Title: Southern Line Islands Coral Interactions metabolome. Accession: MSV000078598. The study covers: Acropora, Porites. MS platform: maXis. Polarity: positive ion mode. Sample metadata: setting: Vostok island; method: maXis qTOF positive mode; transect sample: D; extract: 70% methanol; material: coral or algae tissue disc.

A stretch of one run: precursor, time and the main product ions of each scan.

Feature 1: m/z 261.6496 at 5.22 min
big peaks | 105.068,109.100,117.954,122.105,155.084,189.113,199.028,199.146,201.115,207.099,217.076,230.037,244.133,246.128

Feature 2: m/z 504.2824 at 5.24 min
big peaks | 104.108,129.053,250.174,328.864,357.869,386.360,388.389,391.293,394.829,408.800,413.292,426.078,486.248,489.823

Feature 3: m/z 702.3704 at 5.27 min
big peaks | 262.251
mid-size peaks | 51.019,175.855,196.211,223.108,243.028,263.258,280.275,281.271,359.441,506.361,511.318,563.237,595.228

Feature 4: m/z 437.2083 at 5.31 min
big peaks | 59.967,117.052,183.024,187.025,257.868,260.101,290.115,313.224,320.865,322.911,340.865,345.193,350.889,367.199

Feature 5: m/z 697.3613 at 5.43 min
big peaks | 262.249,280.259,695.324
mid-size peaks | 105.069,107.967,134.098,264.948,309.165,431.912,435.792,514.721,517.062,533.273,589.110

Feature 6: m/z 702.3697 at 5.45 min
big peaks | 262.253
mid-size peaks | 247.232,252.230,253.150,261.041,263.255,264.265,265.253,280.267,281.265,438.189,473.210,503.659,504.902

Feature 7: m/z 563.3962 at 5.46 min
big peaks | 194.089,262.063,265.035,277.150,283.040,285.052,302.244,344.409,443.304,448.861,462.401,526.958,528.042,543.322

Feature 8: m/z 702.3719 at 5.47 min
big peaks | 262.251,264.271,265.275
mid-size peaks | 110.098,120.991,236.242,261.041,278.242,280.260,280.288,282.287,339.232,353.220,468.986

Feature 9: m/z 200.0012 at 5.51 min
big peaks | 120.953,156.958,174.966
mid-size peaks | 101.951,106.994,122.950,137.963,142.924,147.077,149.070,158.972,172.980,186.085,198.086

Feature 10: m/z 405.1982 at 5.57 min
big peaks | 350.039
mid-size peaks | 126.029,262.251,263.256,270.079,306.146,332.030,356.158,368.047
small peaks | 94.063,122.096,280.265,300.281,351.044

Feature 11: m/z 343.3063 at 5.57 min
big peaks | 240.230
mid-size peaks | 118.028,183.174,195.114,201.066,233.906,241.241,271.862,279.974,316.381
small peaks | 95.087,134.101,159.115,173.095

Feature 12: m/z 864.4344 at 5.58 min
big peaks | 280.260
mid-size peaks | 118.885,262.137,262.250,263.246,264.263,281.261,282.270,298.271,339.679,540.285,661.103,683.828,685.317

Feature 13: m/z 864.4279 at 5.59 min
big peaks | 262.253,280.264
mid-size peaks | 118.833,119.079,233.219,261.031,263.257,281.260,298.731,540.294,541.282,745.047,751.903,798.227

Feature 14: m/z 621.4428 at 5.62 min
big peaks | 117.117,199.129,232.135,248.087,277.130,277.250,325.186,370.905,437.185,438.194,457.386,457.773,460.763,578.042

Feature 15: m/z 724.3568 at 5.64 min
big peaks | 445.071
mid-size peaks | 323.262,427.060,428.136,446.074,527.383
small peaks | 175.096,334.279,446.116,447.089,545.802,552.359,566.188,704.411

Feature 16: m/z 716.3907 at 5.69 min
big peaks | 276.268
mid-size peaks | 121.100,172.213,237.003,261.029,277.259,370.996,413.195,432.851,437.199,475.052,576.497,589.869,626.995

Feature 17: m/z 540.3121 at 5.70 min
big peaks | 262.251
mid-size peaks | 53.064,94.068,108.079,115.075,122.104,151.973,263.252,264.258,280.266,356.139,362.913,368.971,404.486

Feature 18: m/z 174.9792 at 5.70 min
big peaks | 138.948,156.961
mid-size peaks | 93.924,103.911,106.073,115.052,116.929,121.936,134.939,152.956,157.964,159.097,160.108

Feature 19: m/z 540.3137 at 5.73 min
big peaks | 262.253
mid-size peaks | 109.085,117.085,149.129,254.940,264.265,342.223,344.174,349.180,373.824,432.194,455.978,486.939,509.174

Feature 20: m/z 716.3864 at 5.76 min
big peaks | 163.061,276.267,294.278
mid-size peaks | 119.090,133.095,135.052,259.243,261.044,277.268,291.143,517.888,534.695,555.320,612.060

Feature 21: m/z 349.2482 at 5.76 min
big peaks | 131.083,173.134
mid-size peaks | 91.051,106.067,133.110,146.106,161.127,188.146,197.131,213.163,215.172,266.879,286.934,300.920

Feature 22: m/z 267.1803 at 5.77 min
big peaks | 98.983,201.078
mid-size peaks | 121.063,121.103,133.062,134.946,135.080,139.008,153.970,173.928,187.028,194.925,219.090,246.938

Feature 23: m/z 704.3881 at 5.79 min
big peaks | 264.269,437.201
mid-size peaks | 174.138,187.107,196.079,249.166,334.192,391.219,427.242,473.556,496.564,631.779,686.078,700.363

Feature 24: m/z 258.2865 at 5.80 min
big peaks | 112.992,123.113,130.043,134.082,146.060,146.095,150.944,155.084,163.060,165.077,198.923,199.062,200.874,201.086

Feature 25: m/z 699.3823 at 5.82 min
big peaks | 696.328,697.339
mid-size peaks | 135.079,211.135,215.174,328.659,437.190,494.704,587.740,596.059,615.823,619.196,695.323,697.223

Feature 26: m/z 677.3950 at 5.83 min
big peaks | 107.086,149.130,163.043,164.066,243.210,261.218,353.268
mid-size peaks | 111.077,135.120,145.047,173.135,257.188,263.215,420.151

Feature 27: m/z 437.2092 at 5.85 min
big peaks | 137.090,164.952,206.931,240.846,284.975,303.124,307.160,321.201,346.871,361.217,363.233,385.837,419.238,435.242

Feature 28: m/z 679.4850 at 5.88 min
big peaks | 177.163,243.207,261.220,335.256
mid-size peaks | 124.117,135.114,161.129,163.144,191.141,233.223,291.024,353.269,414.685,518.834

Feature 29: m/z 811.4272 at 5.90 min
big peaks | 273.181,279.188,347.074,453.193,591.944,697.432
mid-size peaks | 303.116,304.271,311.258,355.062,410.303,489.255,489.312,658.480

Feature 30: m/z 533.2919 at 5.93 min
big peaks | 97.104,104.116,134.989,140.144,240.046,247.748,319.191,322.025,335.197,404.314,421.335,433.254,449.215,475.230
